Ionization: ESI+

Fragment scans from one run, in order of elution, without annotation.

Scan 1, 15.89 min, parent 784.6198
```
133.090/8.1
175.135/5.4
184.077/69.5
309.280/100.0
309.309/5.0
310.270/5.4
310.283/19.3
311.294/3.7
767.570/4.4
781.444/3.7
781.575/4.8
782.568/22.7
782.602/7.0
782.676/3.7
```

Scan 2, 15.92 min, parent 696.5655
```
89.060/3.1
109.101/2.1
133.088/3.4
157.119/2.3
309.282/100.0
309.382/2.0
310.285/38.8
310.316/2.2
311.287/2.6
679.484/2.8
679.522/5.6
680.517/5.5
694.579/2.1
```

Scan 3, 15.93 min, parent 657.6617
```
252.269/10.7
252.284/7.9
264.271/55.9
265.257/8.8
265.274/18.6
270.283/7.1
282.283/100.0
283.282/14.5
300.291/42.4
301.295/21.6
356.358/9.7
620.598/26.3
638.615/60.6
639.619/24.7
```

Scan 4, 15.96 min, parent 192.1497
```
79.068/11.7
89.037/11.3
90.048/12.4
105.072/80.2
106.073/11.7
107.049/54.8
108.904/35.0
108.909/27.6
109.032/17.3
123.081/12.4
133.067/100.0
133.081/13.1
135.045/82.7
192.151/21.6
```

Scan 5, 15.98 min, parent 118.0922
```
86.098/100.0
91.053/35.4
100.114/86.1
```

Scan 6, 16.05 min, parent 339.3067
```
99.012/80.5
114.094/68.3
137.131/80.5
142.127/73.2
153.068/73.2
163.041/68.3
169.064/70.7
196.120/75.6
217.164/87.8
229.199/85.4
238.102/68.3
295.220/78.1
305.136/100.0
309.056/85.4
```

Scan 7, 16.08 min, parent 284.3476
```
113.031/81.3
117.068/100.0
127.075/100.0
137.138/78.2
173.042/90.6
186.943/78.2
207.135/81.3
207.868/87.5
212.102/84.4
238.074/84.4
252.102/90.6
255.173/81.3
256.888/96.9
269.247/84.4
```

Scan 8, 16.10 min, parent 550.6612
```
87.045/24.1
175.126/24.7
193.014/61.6
194.018/23.8
247.171/20.5
297.282/75.9
298.350/100.0
299.344/27.1
305.140/61.6
306.132/22.9
306.144/24.7
381.060/22.6
385.082/17.6
548.646/20.5
```

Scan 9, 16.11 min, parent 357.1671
```
97.118/34.5
101.103/36.9
123.061/33.3
165.037/35.7
211.071/39.3
212.046/32.1
219.081/36.9
222.053/44.0
273.985/34.5
342.089/47.6
355.141/64.3
355.159/58.3
355.289/100.0
355.315/44.0
```

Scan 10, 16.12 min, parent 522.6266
```
107.968/25.7
113.132/23.4
190.906/34.9
270.316/63.3
298.353/75.6
321.855/17.7
357.152/49.1
383.255/18.6
399.806/27.4
493.837/27.4
494.845/39.4
495.833/100.0
496.826/21.7
496.842/58.4
```

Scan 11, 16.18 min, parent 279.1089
```
105.035/7.9
141.069/12.6
149.024/100.0
150.027/9.2
154.077/13.2
171.037/22.6
172.042/12.0
173.050/14.7
183.033/17.7
201.044/10.0
202.048/16.1
219.061/57.1
219.079/7.5
220.064/18.1
```

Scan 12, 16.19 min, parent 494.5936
```
95.049/14.6
136.059/14.2
268.301/24.4
270.316/100.0
271.316/24.8
283.182/46.7
295.020/14.2
298.342/41.1
298.354/15.4
357.151/25.2
357.346/15.0
435.089/28.5
475.133/16.7
475.148/18.3
```

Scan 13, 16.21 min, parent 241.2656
```
95.061/35.7
132.064/57.1
132.963/39.3
134.061/55.4
139.112/44.7
157.090/37.5
161.132/50.0
168.112/32.2
198.127/53.6
198.222/60.7
204.982/33.9
210.078/60.7
226.088/42.8
227.097/100.0
```

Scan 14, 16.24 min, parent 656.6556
```
252.271/18.0
254.285/7.3
264.272/51.8
265.252/23.0
265.287/7.6
270.282/19.2
282.282/100.0
282.311/11.8
283.285/25.2
300.292/43.2
301.297/8.3
620.606/10.7
638.619/44.4
639.620/21.2
```

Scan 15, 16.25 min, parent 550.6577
```
87.046/13.9
193.015/20.5
276.271/18.6
277.279/10.2
298.348/100.0
305.136/13.3
324.158/17.7
343.205/10.8
353.187/11.6
365.126/10.8
373.117/10.5
381.056/19.4
385.080/14.1
415.096/18.3
```

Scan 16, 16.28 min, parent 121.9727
```
79.056/63.9
79.997/33.3
82.068/72.2
93.045/69.4
95.059/69.4
95.079/100.0
96.056/69.4
97.086/88.9
102.977/63.9
105.046/63.9
```

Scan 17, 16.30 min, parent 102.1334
```
74.924/20.0
78.023/23.3
98.062/86.6
100.078/100.0
```

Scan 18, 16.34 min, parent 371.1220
```
116.050/35.4
117.073/28.3
165.092/28.3
240.249/38.1
241.097/30.1
267.026/32.7
285.015/43.4
291.275/29.2
327.034/31.0
336.958/31.0
355.072/90.3
368.428/100.0
369.393/37.2
369.434/38.9
```

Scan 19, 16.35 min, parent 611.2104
```
149.043/22.6
167.059/45.7
239.087/21.4
239.097/30.6
285.013/50.9
286.009/26.0
299.063/46.1
299.080/26.6
300.065/22.6
355.074/100.0
356.069/24.1
357.074/20.5
371.095/22.6
371.105/21.0
```

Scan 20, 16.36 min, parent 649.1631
```
177.017/27.7
185.156/27.7
201.158/26.2
300.790/25.4
337.276/100.0
339.181/24.6
353.171/27.7
372.118/24.6
373.121/30.8
433.181/24.6
520.385/24.6
527.427/25.4
615.499/68.5
646.523/26.9
```

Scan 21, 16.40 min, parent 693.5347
```
87.043/69.9
87.051/54.9
115.078/72.6
117.093/46.0
157.126/46.9
175.130/95.6
203.132/100.0
233.179/51.3
291.204/48.7
342.747/54.9
373.123/63.7
690.510/42.5
690.536/38.1
691.295/58.4
```

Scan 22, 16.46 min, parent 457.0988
```
133.099/41.8
178.909/41.8
209.121/72.2
233.100/41.8
291.006/45.6
304.188/43.1
315.182/59.5
336.107/41.8
345.207/67.1
345.220/53.2
357.151/100.0
363.316/64.6
414.141/58.3
415.510/46.8
```

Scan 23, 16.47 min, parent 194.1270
```
91.055/13.5
96.047/14.3
103.055/24.9
104.054/19.8
105.070/72.2
107.051/53.6
118.041/16.5
133.061/48.1
134.070/22.8
135.046/100.0
135.069/24.9
136.048/16.9
163.114/15.2
192.140/62.9
```

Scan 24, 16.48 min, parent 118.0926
```
72.102/6.8
86.097/100.0
93.934/29.5
```

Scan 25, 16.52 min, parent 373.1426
```
79.064/35.4
213.194/45.7
227.123/26.7
237.118/26.7
253.216/100.0
253.238/41.4
261.254/28.5
296.239/27.6
327.206/28.5
352.274/32.8
357.149/35.4
371.160/35.4
371.218/30.2
373.139/73.3
```

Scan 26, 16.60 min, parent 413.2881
```
93.071/9.4
118.977/7.1
158.964/9.2
179.054/9.2
189.010/7.6
301.143/100.0
302.146/20.0
319.163/7.4
343.171/7.1
357.148/18.4
373.117/10.2
411.311/9.2
411.326/11.1
411.344/11.7
```

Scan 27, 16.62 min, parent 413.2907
```
129.057/5.6
171.007/10.5
189.018/20.2
207.981/7.4
263.090/7.9
271.149/8.6
301.146/100.0
302.139/12.3
319.157/6.2
342.171/7.9
342.998/5.6
357.156/17.3
375.165/6.4
411.345/9.5
```

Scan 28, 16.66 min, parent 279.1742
```
121.027/32.8
123.001/15.1
149.024/100.0
150.026/10.5
167.033/9.3
171.037/15.9
173.052/27.5
183.035/9.1
201.049/9.9
219.050/42.8
219.061/63.5
219.075/15.7
220.064/9.5
264.125/6.6
```

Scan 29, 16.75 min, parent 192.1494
```
89.038/11.0
90.047/13.8
105.070/58.7
107.050/27.3
107.072/5.9
108.907/7.1
117.073/5.1
133.066/100.0
135.043/64.8
135.054/13.1
135.065/10.8
145.088/5.1
160.049/5.6
177.107/5.6
```

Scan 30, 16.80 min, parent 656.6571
```
252.269/12.3
264.268/46.7
264.310/9.2
265.259/6.7
265.279/7.7
266.251/6.0
282.281/100.0
282.310/6.5
283.289/7.7
300.295/14.2
621.591/6.3
638.605/53.3
638.619/42.1
639.619/17.1
```

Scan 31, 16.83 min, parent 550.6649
```
115.108/28.9
214.105/17.3
222.853/22.8
277.241/22.3
298.354/100.0
385.087/19.8
385.185/32.0
399.177/59.9
433.129/19.3
434.096/18.3
481.168/18.3
548.463/24.9
548.619/38.0
550.670/90.8
```

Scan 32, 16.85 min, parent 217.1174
```
80.947/76.5
105.949/20.6
112.116/70.6
115.064/88.2
131.079/94.2
131.088/61.8
132.988/53.0
134.097/100.0
148.980/67.7
159.078/82.4
161.095/73.6
171.090/82.4
214.966/79.4
```

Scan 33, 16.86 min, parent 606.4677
```
87.045/100.0
117.092/39.0
157.123/34.2
175.135/26.4
203.125/26.8
261.171/55.0
284.710/46.9
291.225/24.2
299.066/49.8
313.729/41.6
355.073/31.2
439.082/35.3
453.314/30.1
470.328/40.1
```

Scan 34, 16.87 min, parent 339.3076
```
93.068/66.7
105.001/64.5
134.091/71.1
135.004/53.3
154.081/64.5
171.918/64.5
175.112/80.0
250.042/55.5
280.064/55.5
304.164/60.0
321.318/53.3
322.320/53.3
337.199/100.0
337.326/62.2
```

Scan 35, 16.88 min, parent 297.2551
```
82.950/45.2
165.067/48.4
166.079/100.0
171.108/50.0
184.083/40.3
211.098/43.6
211.114/41.9
219.964/46.8
226.915/48.4
227.956/43.6
239.072/50.0
239.107/38.7
245.229/41.9
265.080/54.9
```

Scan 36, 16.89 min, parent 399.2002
```
85.102/3.1
91.980/3.3
148.924/3.0
161.132/3.2
171.112/4.0
185.813/3.6
193.107/3.4
208.915/3.2
278.977/3.2
296.236/3.2
357.154/40.7
375.160/3.5
397.331/100.0
397.357/4.2
```

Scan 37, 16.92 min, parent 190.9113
```
77.038/2.6
79.054/7.9
89.038/5.7
90.046/9.9
91.054/2.5
103.055/14.5
105.070/93.7
108.907/2.3
118.046/4.7
122.039/2.2
133.066/100.0
135.046/4.8
```

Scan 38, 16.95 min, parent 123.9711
```
77.039/16.3
78.035/34.3
79.040/16.3
80.949/13.4
95.061/32.0
96.044/34.9
106.054/16.3
106.064/20.9
107.070/34.9
108.050/13.4
109.090/16.9
121.087/14.5
122.097/100.0
```

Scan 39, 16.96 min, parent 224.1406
```
77.040/6.0
79.054/6.6
91.055/63.4
92.061/9.4
93.071/68.2
94.074/9.5
95.049/4.9
103.055/9.8
119.050/8.1
120.059/4.8
121.066/48.6
122.068/5.1
165.056/100.0
166.060/14.4
```

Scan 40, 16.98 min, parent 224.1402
```
91.055/80.3
93.071/89.8
114.957/36.5
115.965/29.1
116.973/73.6
119.050/23.8
121.066/63.7
132.966/52.1
148.963/58.8
155.976/37.6
161.971/88.0
165.056/100.0
177.960/47.0
179.981/50.0
```

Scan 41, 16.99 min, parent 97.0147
```
72.935/21.0
87.976/22.2
88.004/76.6
89.949/40.7
90.950/22.2
97.018/100.0
```

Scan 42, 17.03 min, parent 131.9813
```
72.937/22.0
84.042/24.4
88.006/24.4
89.910/25.2
89.941/22.8
90.947/26.8
92.952/24.4
97.013/42.5
115.968/37.0
116.967/39.4
116.979/36.2
118.942/61.4
121.968/100.0
130.064/23.6
```

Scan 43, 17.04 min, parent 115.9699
```
74.941/34.5
76.935/19.3
82.930/13.8
83.930/18.6
84.933/16.6
90.949/100.0
91.001/19.3
94.947/20.0
99.944/20.7
102.949/19.3
105.038/29.7
106.021/20.0
109.013/20.0
112.053/26.2
```

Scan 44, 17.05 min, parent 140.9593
```
84.938/23.5
88.078/19.3
90.947/18.7
102.949/19.9
106.032/23.5
113.042/19.3
114.986/18.7
116.926/19.9
118.944/80.1
119.950/100.0
120.958/19.3
130.962/21.1
131.976/44.6
136.955/38.0
```

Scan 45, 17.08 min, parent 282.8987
```
117.068/26.5
206.876/35.1
208.895/40.4
219.881/27.1
226.894/37.1
231.912/36.4
232.904/43.7
236.878/68.9
249.915/100.0
254.890/88.1
257.923/38.4
259.894/50.3
259.907/40.4
280.886/63.6
```

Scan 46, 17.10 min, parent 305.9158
```
149.024/23.2
197.888/31.7
214.898/31.3
215.905/53.3
226.898/100.0
236.883/32.9
238.919/34.5
241.894/26.0
248.902/24.8
253.880/50.4
254.890/40.6
281.881/32.9
282.887/87.8
284.889/75.6
```

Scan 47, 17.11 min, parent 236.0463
```
78.996/18.7
108.956/28.6
132.957/19.2
135.963/23.6
153.959/31.3
158.978/18.7
175.020/31.9
176.986/100.0
193.029/46.7
208.915/19.2
211.942/22.0
219.028/30.2
225.885/33.0
226.918/23.6
```

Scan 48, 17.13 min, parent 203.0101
```
90.948/40.2
102.949/28.9
102.969/29.4
113.964/60.3
131.975/100.0
136.956/87.7
148.962/41.2
148.978/31.4
148.992/31.9
149.987/44.1
150.987/46.1
155.977/37.3
159.968/29.4
176.979/40.7
```

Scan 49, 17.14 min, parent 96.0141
```
72.937/62.9
83.731/25.9
83.927/92.6
96.011/100.0
```

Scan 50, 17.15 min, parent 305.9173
```
90.948/23.3
215.902/95.4
225.892/28.8
226.896/100.0
235.917/29.8
240.913/20.0
253.880/39.1
260.903/23.7
266.918/25.1
271.896/23.3
276.892/31.2
281.873/20.9
282.883/74.4
284.879/18.6
```

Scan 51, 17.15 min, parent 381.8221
```
185.944/32.5
197.892/39.3
215.905/100.0
226.884/74.4
226.900/53.9
227.891/34.2
248.906/40.2
279.954/37.6
285.813/52.1
287.813/45.3
319.816/32.5
324.828/36.7
336.878/38.5
354.801/41.0
```

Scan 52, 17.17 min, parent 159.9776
```
93.957/30.0
98.897/29.1
102.951/91.8
113.963/71.8
116.973/90.9
118.956/61.8
124.998/33.6
130.966/50.0
131.976/100.0
133.992/80.0
144.983/40.9
148.979/71.8
149.983/46.4
150.957/45.5
```

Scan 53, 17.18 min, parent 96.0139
```
72.939/78.9
80.831/73.6
86.504/100.0
87.002/92.1
```

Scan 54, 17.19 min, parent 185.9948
```
102.949/28.1
102.957/22.2
116.972/82.0
118.968/27.5
132.966/71.2
133.973/43.7
135.975/23.4
141.956/25.8
148.969/100.0
150.955/40.7
150.982/31.1
159.972/37.1
160.954/35.3
161.017/21.6
```

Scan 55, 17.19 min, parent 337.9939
```
207.862/16.1
208.889/15.5
209.925/15.8
215.908/16.4
216.865/14.6
226.893/57.9
253.886/19.3
254.897/40.9
266.911/14.6
272.857/100.0
274.859/34.2
276.872/15.5
295.923/26.0
296.928/14.0
```

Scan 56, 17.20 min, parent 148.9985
```
81.070/18.8
88.076/14.4
88.955/14.4
88.968/13.3
90.904/26.0
92.900/12.2
102.949/35.4
113.965/30.9
121.028/18.8
121.077/12.7
123.965/100.0
125.960/14.9
131.975/23.2
137.039/19.3
```

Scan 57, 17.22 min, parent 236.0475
```
125.004/20.3
132.996/47.4
135.948/18.3
148.993/12.6
153.956/19.8
154.967/24.0
158.973/20.3
161.988/12.1
176.985/100.0
177.007/26.2
177.990/13.8
193.027/17.8
194.995/20.7
195.009/16.1
```

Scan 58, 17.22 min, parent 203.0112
```
84.962/52.2
102.948/46.5
113.964/52.2
131.975/86.5
132.983/61.9
132.997/38.7
134.961/40.0
134.973/43.2
136.955/87.1
141.955/38.7
149.991/52.2
155.005/39.4
159.971/99.4
176.983/100.0
```

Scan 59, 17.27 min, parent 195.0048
```
91.056/12.1
102.949/6.9
106.065/7.4
106.075/6.5
107.050/74.3
107.072/6.5
108.066/6.7
108.973/6.9
135.045/100.0
138.070/7.8
149.109/7.4
153.957/17.2
167.002/6.7
188.935/7.6
```

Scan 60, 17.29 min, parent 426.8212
```
197.893/18.5
215.897/17.7
226.894/62.6
226.916/15.3
254.888/16.1
301.814/24.7
302.812/15.3
330.814/17.7
336.808/20.1
337.809/25.9
354.818/100.0
381.801/40.5
381.805/26.6
384.827/17.5
```

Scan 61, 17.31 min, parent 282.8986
```
149.024/46.1
153.955/56.0
154.093/26.6
154.992/23.8
157.970/25.9
180.882/23.1
197.010/39.2
197.893/33.6
201.977/32.9
211.960/23.8
224.927/26.6
226.891/100.0
250.910/28.0
252.890/27.3
```

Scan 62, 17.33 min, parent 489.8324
```
215.908/32.2
226.894/100.0
254.897/64.4
299.840/41.5
332.832/71.2
336.813/35.6
354.812/86.4
354.823/63.6
354.828/44.9
361.817/34.7
376.959/30.5
446.822/60.2
457.874/33.9
471.795/67.8
```

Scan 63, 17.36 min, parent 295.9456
```
84.045/33.3
112.993/30.0
164.998/25.8
179.023/32.5
208.924/30.8
214.894/30.0
216.905/30.8
224.922/45.0
226.901/100.0
226.922/27.5
234.872/25.8
253.876/30.8
253.888/65.0
256.878/33.3
```

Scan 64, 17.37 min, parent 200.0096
```
113.965/29.3
125.962/20.4
131.976/90.3
132.995/24.4
134.972/24.7
136.953/33.1
148.979/44.5
148.992/41.0
151.006/33.3
154.961/22.4
159.970/100.0
162.969/29.5
176.985/44.3
177.985/29.5
```

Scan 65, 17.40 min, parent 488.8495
```
226.899/100.0
287.842/47.0
302.822/42.0
315.838/47.0
320.828/40.0
322.834/44.0
336.807/98.0
349.891/37.0
354.818/87.0
399.812/42.0
441.787/37.0
444.805/41.0
444.822/44.0
446.812/58.0
```

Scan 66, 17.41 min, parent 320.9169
```
180.886/18.6
197.895/21.5
198.900/15.9
198.903/19.5
215.886/12.7
215.906/40.0
226.896/100.0
227.901/14.3
252.875/13.6
252.894/12.2
253.880/20.3
254.890/59.2
257.890/13.9
298.879/18.8
```

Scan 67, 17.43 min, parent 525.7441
```
226.899/40.2
254.901/32.3
301.804/100.0
326.822/34.6
332.823/33.9
336.809/36.2
352.825/34.6
354.832/36.2
359.250/36.2
379.813/44.9
391.759/43.3
393.768/39.4
442.816/32.3
453.734/52.7
```

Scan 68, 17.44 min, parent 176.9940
```
106.942/21.4
114.984/24.3
119.046/21.4
121.028/23.6
125.005/35.7
126.963/20.7
130.955/22.1
133.994/23.6
136.957/21.4
137.041/100.0
148.987/42.8
153.988/23.6
164.951/22.9
172.988/20.7
```

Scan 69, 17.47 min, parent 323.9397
```
214.907/22.0
215.906/37.4
215.932/13.0
217.910/14.2
221.913/21.3
226.894/100.0
226.912/22.8
252.879/14.2
258.879/18.5
278.921/16.9
280.857/22.0
282.889/29.9
299.873/13.8
303.873/13.8
```

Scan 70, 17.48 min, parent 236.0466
```
125.002/10.3
131.977/9.0
132.991/12.4
135.972/9.4
137.970/7.3
153.002/7.6
153.959/11.6
158.974/9.7
162.971/7.4
176.987/100.0
179.003/9.1
193.996/10.4
194.997/16.1
196.008/8.1
```

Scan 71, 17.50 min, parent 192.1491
```
82.064/27.0
90.041/27.8
105.063/46.1
105.070/59.1
107.049/96.5
107.077/31.3
122.039/26.1
133.053/30.4
133.068/90.4
135.047/100.0
137.039/26.1
142.968/27.0
148.959/33.9
166.955/25.2
```

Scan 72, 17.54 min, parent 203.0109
```
84.960/25.9
88.969/34.5
100.969/21.3
113.966/55.3
118.946/24.9
130.976/23.4
131.975/100.0
132.999/26.4
136.957/39.1
148.977/30.0
155.975/24.4
159.971/62.5
176.987/35.0
178.985/28.4
```

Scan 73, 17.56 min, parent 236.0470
```
72.945/8.1
118.944/13.0
125.003/12.3
136.955/16.2
153.957/16.2
154.968/17.2
158.977/17.2
162.990/9.3
176.985/100.0
177.987/19.2
193.025/10.7
193.044/13.2
194.996/34.2
200.006/15.0
```

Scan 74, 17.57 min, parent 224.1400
```
79.052/8.3
91.060/25.5
91.078/8.3
92.054/8.6
93.070/49.6
119.054/7.7
121.067/46.7
129.996/22.1
131.950/8.3
149.051/8.3
159.970/18.0
165.057/100.0
166.072/15.2
222.120/10.9
```

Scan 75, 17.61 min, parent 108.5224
```
72.937/20.4
87.008/25.2
87.099/27.2
90.957/49.5
96.011/100.0
99.957/18.4
106.018/39.8
```

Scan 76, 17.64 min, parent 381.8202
```
149.027/27.4
198.901/37.9
208.895/28.2
215.891/37.1
215.904/53.2
226.895/92.7
271.876/37.9
279.909/34.7
280.872/69.3
293.904/28.2
296.943/64.5
298.884/100.0
338.979/43.6
354.813/41.9
```

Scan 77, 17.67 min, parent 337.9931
```
198.905/26.8
215.902/40.4
226.889/35.4
226.898/61.1
233.910/21.7
244.907/25.2
251.884/58.1
254.891/100.0
261.915/30.3
270.882/21.7
294.899/43.4
295.924/34.8
298.880/22.2
322.948/24.7
```

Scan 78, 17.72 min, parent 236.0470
```
125.005/22.8
136.954/31.5
148.986/11.5
148.994/12.1
153.961/21.0
158.973/30.2
162.971/24.1
165.989/13.4
168.999/13.1
176.985/100.0
177.982/13.4
188.921/10.2
193.025/15.5
194.996/34.6
```

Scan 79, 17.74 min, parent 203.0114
```
97.008/30.3
113.964/37.7
131.975/36.9
132.994/68.8
136.964/27.1
148.962/36.1
148.990/45.9
150.977/25.4
150.993/31.2
158.024/33.6
159.971/100.0
164.984/48.4
166.016/25.4
168.007/43.4
```

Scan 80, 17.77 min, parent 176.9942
```
86.975/25.9
119.026/42.6
119.063/26.9
125.000/29.6
129.976/25.0
130.888/24.1
130.983/25.9
134.977/24.1
136.966/61.1
137.040/100.0
148.988/50.9
148.997/29.6
151.955/33.3
160.908/25.9
```

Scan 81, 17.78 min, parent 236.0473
```
90.948/23.8
106.991/19.2
130.982/21.7
135.968/24.2
148.988/29.2
152.994/19.6
153.957/25.6
158.974/30.6
162.963/18.5
176.985/100.0
177.982/31.0
193.028/28.5
194.998/31.0
209.007/23.5
```

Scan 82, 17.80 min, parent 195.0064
```
77.037/14.9
85.032/14.5
103.055/11.0
107.047/44.7
115.988/11.8
117.037/12.7
135.045/100.0
136.056/11.8
138.068/12.7
149.021/11.0
150.969/14.0
153.959/15.8
177.980/10.1
181.053/13.6
```

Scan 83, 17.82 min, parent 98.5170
```
77.022/38.9
87.004/91.7
87.504/100.0
95.448/52.8
96.510/91.7
96.531/83.3
```

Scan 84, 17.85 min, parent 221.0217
```
100.968/14.4
118.943/18.9
125.955/12.8
135.949/37.5
136.953/100.0
137.995/12.3
152.009/13.6
153.955/18.5
154.964/21.4
163.041/16.5
166.980/13.6
176.981/12.8
178.010/25.5
194.986/12.8
```

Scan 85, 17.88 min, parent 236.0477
```
114.983/11.3
125.002/26.7
135.965/22.9
136.962/18.7
148.990/25.3
153.957/15.4
158.974/10.6
167.967/14.7
175.020/12.3
176.986/100.0
177.987/19.4
179.001/20.3
193.988/25.0
195.992/10.2
```

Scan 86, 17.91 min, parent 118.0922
```
98.072/7.1
99.969/5.7
105.040/11.7
108.026/7.9
113.967/14.4
113.983/13.1
118.089/100.0
```

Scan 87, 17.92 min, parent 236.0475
```
117.959/10.0
118.949/9.7
132.993/24.9
134.983/14.4
136.955/16.6
153.961/19.9
161.986/24.1
176.987/100.0
177.035/11.1
177.994/14.1
179.005/11.9
179.024/13.3
193.030/26.6
194.999/32.4
```

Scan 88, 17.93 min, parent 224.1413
```
77.036/14.2
91.056/79.5
92.064/21.3
93.069/19.2
93.080/11.3
95.047/13.8
121.064/70.3
121.074/18.4
152.969/13.8
165.057/100.0
165.073/13.8
166.063/23.8
195.033/13.8
209.090/14.6
```

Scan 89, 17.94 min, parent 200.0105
```
105.046/23.9
108.957/27.7
113.965/28.3
125.982/21.4
131.974/72.3
132.998/42.1
133.990/36.5
136.948/25.1
146.962/34.6
148.991/57.9
159.970/100.0
162.021/25.1
176.985/87.4
195.004/30.2
```

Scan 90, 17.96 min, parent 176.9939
```
78.999/17.8
97.008/28.9
106.978/18.5
118.984/23.7
123.037/22.2
125.006/23.0
130.977/25.9
136.959/23.0
137.041/100.0
139.023/19.3
143.017/23.7
148.988/22.2
154.963/45.2
158.084/20.7
```

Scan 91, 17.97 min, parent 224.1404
```
75.026/13.4
91.055/52.1
92.061/32.5
93.071/46.8
103.054/13.4
120.025/13.4
121.067/38.2
149.023/28.5
156.958/15.9
165.056/100.0
185.010/13.8
202.938/12.6
205.162/13.8
219.880/13.0
```
